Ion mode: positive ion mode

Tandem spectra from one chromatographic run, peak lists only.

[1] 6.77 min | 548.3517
strong (>30%): 545.4001 548.3541
medium (5-30%): 89.0595 177.1092 221.1399 546.3977
weak (<5%): 82.0730 111.1196 113.1281 133.0844 159.1030 175.1392 177.0706 183.2081 185.1362 190.1314 213.1613 216.2000 227.2458 240.1523 370.9930 447.7776 455.2761 507.2251 519.7780 535.1295 537.8632 545.8347

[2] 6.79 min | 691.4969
strong (>30%): 687.9454 691.4971
medium (5-30%): 133.0779 165.1270 688.4366 688.9553
weak (<5%): 83.0427 85.0996 123.1211 156.9308 189.0377 245.0645 246.9985 271.3280 281.2485 350.2411 359.1262 363.2505 414.2234 447.2753 551.3492 594.8809 645.6339 662.0585 676.4183 687.4516 688.0914 689.4363

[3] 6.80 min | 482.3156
strong (>30%): 482.3139
medium (5-30%): 133.0877 177.1107 189.1161 207.0608 479.3753
weak (<5%): 89.0577 97.1001 120.9880 127.1347 169.1975 183.2132 189.0349 207.0298 265.0204 279.2135 283.2696 297.0676 298.2025 299.0558 308.0688 397.0151 405.1993 437.2409 466.3854 472.7191 475.2560 479.8137

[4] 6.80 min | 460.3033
strong (>30%): 457.3560 460.3016
medium (5-30%): 133.0875 225.0379 283.1130 299.0658 356.1660 435.1739 458.2902 458.3558
weak (<5%): 102.0663 136.0068 155.1030 177.1114 178.1222 183.1099 196.9550 223.0772 224.0651 239.2289 263.0817 297.0779 329.0463 339.2867 363.1248 368.1667 401.2410 418.2302

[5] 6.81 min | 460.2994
strong (>30%): 460.2988
medium (5-30%): 223.0601 330.2382 457.3492 458.3514
weak (<5%): 97.1009 111.1147 169.1928 177.1096 188.1145 217.0984 223.1535 256.9560 265.0183 271.1739 277.1257 283.0482 295.0132 299.0530 309.1202 321.2065 367.2425 371.1038 399.0692 401.0137 452.7841 457.2865 458.3076

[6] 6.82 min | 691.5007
strong (>30%): 691.4957
medium (5-30%): 687.9431 688.4368
weak (<5%): 83.0446 123.0816 142.0580 163.1203 191.0815 200.1037 203.1082 237.1084 239.1252 304.1266 363.1424 394.2670 433.2250 470.2121 515.3422 527.3048 544.1718 620.0331 666.3957 682.3833 687.4401 687.5433 688.9504 689.4623 689.9777

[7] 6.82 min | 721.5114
strong (>30%): 721.5078
medium (5-30%): 717.8802 719.4749
weak (<5%): 89.0616 134.0859 147.0963 166.0868 184.0475 213.0128 216.1534 423.1961 459.2609 512.7112 516.3015 526.3493 545.3992 548.5768 586.1353 595.3781 610.2691 617.7833 633.4584 668.3355 717.4874 717.9585 718.4336 719.3199 719.3892

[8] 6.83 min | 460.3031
strong (>30%): 460.3008
medium (5-30%): 89.0607 133.0851 457.3478 458.3575
weak (<5%): 89.0446 97.0971 103.0736 118.9973 127.1512 144.0761 169.1999 177.1096 199.1198 223.0588 225.0339 265.1575 294.6841 297.0868 299.0706 305.6820 323.2160 415.3180 421.3402 437.2334 449.7706 457.3992 457.8111

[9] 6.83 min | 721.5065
strong (>30%): 721.5050
weak (<5%): 141.0858 173.0399 184.0739 215.1230 224.1391 267.1136 268.0946 283.2575 326.1267 396.2929 458.2646 467.1376 468.1360 483.4024 509.3096 512.3318 516.3268 528.2814 592.9783 626.5112 630.4155 643.4102 681.1339 691.3141 701.4417 719.4014 719.4456

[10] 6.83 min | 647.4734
strong (>30%): 647.4690
medium (5-30%): 643.9169 644.0255 644.4172 644.9166 645.4139
weak (<5%): 89.0569 135.0881 184.0441 237.1481 275.1994 277.1795 281.1299 309.2839 311.0941 315.2920 367.3351 384.6690 391.1912 403.1611 416.7363 490.3194 501.3115 567.2750 575.3954 578.3854 627.2963 645.7851

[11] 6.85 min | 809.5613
strong (>30%): 809.5585
weak (<5%): 149.0933 184.0727 212.9857 215.1243 233.0628 245.0765 301.1582 312.8614 341.2600 371.1462 410.3343 450.7812 461.3297 506.4126 517.2466 519.1805 519.3295 555.0460 559.2119 794.6334 804.8069 805.4673 805.5377 805.6191 806.4970 806.5971 807.5220

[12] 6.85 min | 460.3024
strong (>30%): 460.3003
medium (5-30%): 85.1007 95.0873 135.0999 164.9842 200.0826 223.0613 225.0385 227.0230 237.0731 266.1658 283.0376 299.0602 438.9655 457.3469 457.4034 457.7908 458.2852 458.3247 458.3631
weak (<5%): 87.0815 135.0413 177.1094 191.1872 205.0922 207.0303 271.2607 443.2294

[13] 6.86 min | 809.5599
strong (>30%): 809.5641
weak (<5%): 112.0626 130.0504 154.0922 155.1066 184.0734 189.1674 190.9872 212.1782 225.0689 325.2769 353.2483 395.3649 644.3729 644.8643 676.4240 704.3527 719.9227 732.4697 758.4077 790.9927 798.8132 804.5032 805.4582 805.5319 805.6000 807.4246 807.9979

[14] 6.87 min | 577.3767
strong (>30%): 577.3765
medium (5-30%): 133.0875 315.2986 574.3683 575.4035 575.8673
weak (<5%): 79.0423 134.0855 162.1039 164.0663 175.1308 177.1159 178.1254 199.1276 221.1384 223.1532 239.1404 250.1564 343.7792 377.2100 393.2079 397.3342 422.9954 449.0179 475.7809 540.8472 562.3638 569.3133

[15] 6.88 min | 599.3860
strong (>30%): 599.3870
medium (5-30%): 89.0614 177.1083 422.9592 570.3694 596.9070 597.3700 597.8812
weak (<5%): 97.0990 159.0311 166.1046 203.0596 221.1475 227.1131 231.0246 233.0729 257.2445 283.1642 307.0003 325.2437 352.2526 418.8036 497.2102 527.4134 563.3575 582.4562 590.3588 596.6860

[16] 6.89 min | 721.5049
strong (>30%): 721.5071
weak (<5%): 89.0621 126.0983 128.1712 134.1030 190.0486 270.2968 311.0594 328.2033 359.1473 369.7342 381.3477 398.2383 481.2879 491.1938 518.8678 532.3611 547.7982 649.6519 685.4536 689.3767 704.3800 714.7618 717.9140 719.2479 719.3845 719.4620 719.5042

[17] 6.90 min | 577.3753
strong (>30%): 577.3781
medium (5-30%): 133.0851 575.3576
weak (<5%): 89.0590 117.0941 147.1151 169.1966 173.1271 177.1077 196.1278 215.1533 227.2524 228.1434 257.2450 268.1643 275.1882 308.2280 310.2809 319.0152 341.2697 369.2519 415.3474 519.2582 521.3329 546.8195 574.3814 574.8738 575.1995

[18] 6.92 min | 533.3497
strong (>30%): 533.3478
medium (5-30%): 89.0590 133.0844 531.3642 531.8282
weak (<5%): 85.1019 131.1115 140.0808 147.0988 155.0997 163.0779 169.1963 221.1456 227.2286 234.1156 263.7523 271.2610 279.1991 309.2078 421.3517 493.3427 512.2771 512.3115 515.3084 520.3253 522.4174 530.3980 530.8682

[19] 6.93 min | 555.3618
strong (>30%): 555.3621
medium (5-30%): 89.0607 553.3474
weak (<5%): 85.1034 86.1067 115.0764 117.0907 133.0835 161.1145 177.1202 188.1078 233.0705 279.1991 283.1608 309.2794 311.2545 321.2136 325.2192 329.3050 358.1150 437.2227 519.3273 522.8577 523.2810 552.3535 552.9403 553.4407 553.8494

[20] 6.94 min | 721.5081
strong (>30%): 721.5085
weak (<5%): 99.0034 119.0876 229.0518 246.0743 260.0971 305.1512 310.2844 311.2953 317.2411 378.1814 393.2055 417.2722 435.0844 480.3422 495.3019 554.4428 581.3143 685.9336 687.4399 699.8438 717.4766 717.9561 718.3937 718.4710 718.9690 719.3968 719.4875

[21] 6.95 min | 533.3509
strong (>30%): 533.3489
medium (5-30%): 531.3365 531.8477
weak (<5%): 85.1023 89.0604 133.0828 177.1106 206.1337 239.1415 265.1598 278.2375 279.2225 283.2632 287.1407 309.2790 321.1410 352.2479 419.2283 481.2788 495.2956 512.3016 512.8282 514.2882 522.3602 527.8377 530.3352 530.8513 531.7964

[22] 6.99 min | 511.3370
strong (>30%): 511.3344
medium (5-30%): 133.0872 177.1152 508.8241 508.8706 509.3166 509.8213
weak (<5%): 88.0813 144.0752 169.0004 181.0442 183.2060 218.1123 226.1132 235.1601 271.2637 308.2302 387.1918 421.7660 471.2460 486.4883 495.2926 503.8172 504.0435 504.7870 508.2392 509.1222 509.3582

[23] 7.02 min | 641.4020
strong (>30%): 309.2804 641.3970
medium (5-30%): 89.0595 133.0822 638.3940 638.8976
weak (<5%): 86.1047 125.1345 127.1508 133.1063 171.1063 173.0943 177.1098 187.0368 227.2300 233.0716 309.2094 310.2723 356.1581 365.2322 403.2601 437.3574 509.2881 541.8260 606.3958 627.3748 638.0951 639.4263

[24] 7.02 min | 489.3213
strong (>30%): 489.3207
medium (5-30%): 125.0244 211.0928 239.1540 323.1664 469.3283 487.8115
weak (<5%): 83.0612 89.0495 91.0771 131.0689 133.0848 155.0982 160.0593 175.0982 177.1118 218.8555 249.0994 272.1421 285.2855 311.2995 348.2029 387.2933 422.1462 430.2573 469.2898 486.3083 487.2974

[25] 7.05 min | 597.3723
strong (>30%): 597.3712
medium (5-30%): 89.0622 133.0849 309.2795 594.3616 594.8596
weak (<5%): 83.0867 111.1201 117.0874 135.1189 165.1667 189.0394 276.1574 279.1795 284.2570 288.1859 310.2833 332.1924 382.3028 391.0527 412.3686 462.7733 475.3149 517.7487 533.3212 583.9910 594.8953 595.3812

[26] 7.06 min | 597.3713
strong (>30%): 597.3716
medium (5-30%): 89.0590 133.0842 309.2781 310.2889 594.3566 595.3713
weak (<5%): 95.0871 109.1073 155.1008 177.1114 221.1374 235.1679 245.0682 265.2307 269.1537 279.1245 317.2250 323.2078 329.0922 412.3631 413.3930 510.2760 511.8359 578.2999 578.5844 583.3362 595.4125

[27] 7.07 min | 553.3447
strong (>30%): 553.3446
medium (5-30%): 89.0586 133.0826 177.1105 221.1381 309.1886 309.2762
weak (<5%): 87.0419 93.0711 95.0885 101.0570 131.1053 175.1133 200.1265 239.1464 264.1993 407.2279 435.3430 443.2914 483.8433 512.6511 518.3792 540.3268 542.3533 544.3671 550.3336 550.3682 551.3875

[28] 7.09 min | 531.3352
strong (>30%): 531.3343
medium (5-30%): 89.0609 133.0871 177.1124 233.1183 265.2519 309.2815 529.3667
weak (<5%): 109.1001 147.1015 159.1272 192.1313 193.1932 209.1531 214.1333 225.0331 279.2082 327.2088 329.3041 352.1843 399.2694 405.2420 421.2511 478.4040 496.8337 525.7514 528.8245 529.1109

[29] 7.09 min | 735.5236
strong (>30%): 735.5233
weak (<5%): 121.1044 133.0873 133.0983 152.0953 201.0980 205.1023 213.0883 251.0857 251.1325 263.2344 271.1511 293.1750 304.0300 352.1497 360.3210 440.7920 499.3114 599.8590 663.9081 671.9672 690.6965 697.3958 708.4537 731.6906 732.4941 733.4424 733.5104

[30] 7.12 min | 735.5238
strong (>30%): 735.5231
medium (5-30%): 732.4865
weak (<5%): 184.0692 215.1369 296.1313 307.7187 315.2816 321.1962 329.1902 367.2902 394.3411 539.2716 561.3461 562.7524 576.7527 599.2305 653.6645 657.4003 674.8755 675.4148 731.4258 731.4753 732.3244 732.3981 733.4562 733.4935 733.5467 733.9548

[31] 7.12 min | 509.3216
strong (>30%): 309.2806 509.3206
medium (5-30%): 85.1034 89.0614 99.1136 111.1201 133.0885 139.1462 169.1850 177.1120 237.0705 283.1736 336.1743 345.1923 363.2066 393.2145 418.2021 468.3402 491.2964 501.8225 506.8130 507.3237
weak (<5%): 81.0704 109.1000 191.1254 368.2059 464.3384 486.8675

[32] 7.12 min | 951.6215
strong (>30%): 951.6214
weak (<5%): 149.0976 181.0789 270.1206 293.2139 305.1284 310.2795 317.2056 324.2728 337.1991 365.2676 397.2674 411.0086 485.1620 536.2936 567.3717 667.3361 668.1909 669.3796 680.8909 733.3392 777.5170 837.5668 838.1076 852.1409 900.9663 948.9778 949.6459

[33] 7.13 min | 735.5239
strong (>30%): 735.5227
weak (<5%): 85.0617 213.1097 216.0298 252.0894 290.1920 298.1627 323.1072 325.2126 365.6805 385.3067 482.7173 493.0401 504.1679 552.4103 555.8362 558.3373 627.1240 630.3667 632.9980 646.4022 670.6105 672.9254 712.4176 725.9572 731.4409 731.4955 733.4351

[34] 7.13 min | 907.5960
strong (>30%): 907.5993
weak (<5%): 85.1014 187.1051 215.1230 240.2303 303.2321 309.2666 344.3326 351.2198 363.3098 378.2166 415.2126 441.3612 505.0106 530.8193 616.3672 641.2979 727.4553 738.3141 795.3419 868.1672 870.5551 894.2271 903.6482 903.9762 904.4933 904.6509 905.6083

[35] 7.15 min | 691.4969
strong (>30%): 691.4976
weak (<5%): 89.0584 181.0831 184.0739 215.1226 271.2751 287.1603 297.2666 346.2162 349.2593 354.1982 397.0667 418.7832 427.3449 451.3313 453.3054 530.8122 546.7972 595.3903 615.0955 629.3312 651.6122 673.4637 688.4229 688.4807 688.9454 689.4543 689.4982

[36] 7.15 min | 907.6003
strong (>30%): 907.6006
weak (<5%): 111.1236 133.0885 226.9352 241.0757 245.1410 291.1277 303.1531 391.9650 416.3141 433.2931 450.2221 506.2558 511.2703 528.8413 593.3417 595.3636 621.4009 625.3405 697.2113 740.9781 792.3868 868.5005 869.5355 879.2919 903.6447 904.4669 904.6058

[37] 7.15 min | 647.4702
strong (>30%): 647.4694
medium (5-30%): 645.4457
weak (<5%): 96.9175 131.1050 134.0823 184.0776 187.0795 189.1290 235.0933 301.2115 308.2672 312.3801 313.0258 322.0099 338.2473 386.0992 387.9972 437.2268 457.3172 475.2477 477.4023 509.8070 592.3636 613.9029 643.8946 644.4411 645.0168 645.8399

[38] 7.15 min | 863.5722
strong (>30%): 863.5715
weak (<5%): 85.0695 113.1344 149.0419 151.1089 184.0780 207.9982 271.3162 287.1363 323.2580 375.1978 387.2285 415.0716 429.5096 451.0746 534.7775 563.3535 800.5018 805.9827 826.6577 847.1938 850.4856 860.4933 861.0167 861.4583 861.4991 861.5645 861.6275

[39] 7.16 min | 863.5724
strong (>30%): 863.5704
medium (5-30%): 861.5677
weak (<5%): 99.1102 117.0919 133.0834 147.1143 159.0916 197.1339 301.2909 324.1907 361.2285 396.3778 438.2306 461.3122 465.2649 468.2499 553.4067 576.8569 639.4080 679.4605 689.4774 833.0127 859.4868 859.6031 860.1483 860.5042 860.5484 861.5173

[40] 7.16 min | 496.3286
strong (>30%): 496.3319
medium (5-30%): 89.0569 95.0447 133.0854 147.1009 175.1461 177.1188 183.1959 275.1629 309.2839 494.2676 494.3198
weak (<5%): 99.1133 103.0744 191.1205 203.1782 206.1478 247.2444 253.1675 293.2283 303.0980 362.2591 377.2113 378.9554 457.3548 479.1532 493.3235 493.3513

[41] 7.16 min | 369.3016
strong (>30%): 369.2999
medium (5-30%): 81.0822
weak (<5%): 149.0943 191.1750 195.0829 202.1716 255.1269 269.2367 275.2671 298.8500 313.0698 323.0896 352.3904

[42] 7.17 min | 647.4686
strong (>30%): 647.4683
weak (<5%): 89.0638 133.0897 173.0774 283.2607 286.2139 290.1704 307.1040 319.7946 324.2109 412.3658 435.2435 477.2845 545.3931 545.9819 557.2750 577.3604 584.0307 612.4590 622.3540 626.3785 627.4661 628.3701 643.4443 644.4593 645.4496 645.8600 645.8914

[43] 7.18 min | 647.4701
strong (>30%): 647.4713
weak (<5%): 140.0130 141.1651 144.0802 183.0904 184.0720 250.1508 276.1566 338.2686 339.2767 351.2563 367.2411 394.3628 406.2975 418.2135 435.0262 443.9427 462.2703 569.3582 591.3181 592.3912 632.2597 643.4452 644.0201 644.4207 645.3669 645.4241 645.4582

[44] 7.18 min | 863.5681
strong (>30%): 863.5712
weak (<5%): 89.0596 107.0575 128.1470 137.1332 148.9294 155.0760 196.1374 294.2202 296.9056 297.1545 332.1846 387.2429 404.8318 492.3937 534.2736 543.2472 672.0725 833.5076 844.9702 851.5325 859.3934 859.9971 860.5908 861.4893 861.5483 861.9972 862.0602

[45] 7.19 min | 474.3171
strong (>30%): 474.3160
medium (5-30%): 95.0863 131.0691 141.0502 163.1112 242.1822 245.0717 251.0534 252.8662 257.2563 265.1667 281.0469 289.2069 307.1094 309.2804 325.1751 444.3639 471.3621 472.3755
weak (<5%): 85.1019 89.0560 117.0560 140.1146 210.0541 275.9394 290.1751 305.1755 312.9787

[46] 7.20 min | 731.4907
strong (>30%): 731.4854
medium (5-30%): 175.1501 279.2339 698.3333
weak (<5%): 89.0609 145.1049 175.0989 177.1189 185.1114 189.0443 238.9518 266.0963 276.1358 284.2741 293.2149 298.1273 309.2769 358.0180 415.2436 423.2220 432.2661 592.1360 606.6594 613.8737 648.8790 699.9512 728.4382 728.4908

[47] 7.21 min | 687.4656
strong (>30%): 687.4658
medium (5-30%): 135.1143 226.9494 241.1964 246.1427 260.9141 309.2891 506.3629 525.7601 671.4120 684.4135 684.9440 685.9305
weak (<5%): 141.0499 149.1264 275.1388 277.2241 280.1877 284.2624 344.1874 345.1845 346.1388 417.2580 447.2762 649.4485 658.4202 673.4918 681.3059

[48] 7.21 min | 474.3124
strong (>30%): 474.3160
medium (5-30%): 89.0597 99.1157 101.0610 103.0779 133.0867 138.9071 177.1147 201.1422 202.1135 207.1482 213.1146 225.1674 253.3152 254.9024 310.2831 330.2358 431.2167 431.2658 433.2324 437.3746 439.3220 447.2609 465.2008 465.2669 471.3561 472.2899 472.3644

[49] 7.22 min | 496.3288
strong (>30%): 496.3310
medium (5-30%): 85.1013 173.0753 415.2694 475.7896 493.3393 493.8305 494.3538
weak (<5%): 81.0775 83.0860 115.0732 131.1091 133.0847 177.1130 183.2106 192.8468 227.1807 239.0112 264.1401 278.2144 285.2821 329.3075 370.8836 458.9253 475.8350 493.3166 493.7617 494.3175

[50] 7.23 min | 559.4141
strong (>30%): 559.4185
medium (5-30%): 556.3630
weak (<5%): 89.0588 101.0592 133.0914 175.1342 177.1137 183.2173 210.1184 225.1010 227.1299 236.1283 264.2012 277.1764 285.2758 286.2131 308.2247 309.2737 393.2155 404.3518 531.3470 539.3163 539.4344 553.3281 555.8658 556.4052 557.3053 557.3781

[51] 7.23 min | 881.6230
strong (>30%): 881.6187
weak (<5%): 95.0467 167.0479 175.1027 177.1124 200.1358 205.0455 205.1245 281.1696 309.2772 367.2059 496.2847 564.3083 571.2274 572.7268 583.3321 589.4893 660.6000 667.4394 722.4142 731.9402 798.5967 820.5234 821.9927 848.8057 878.1504 878.5185 879.5118
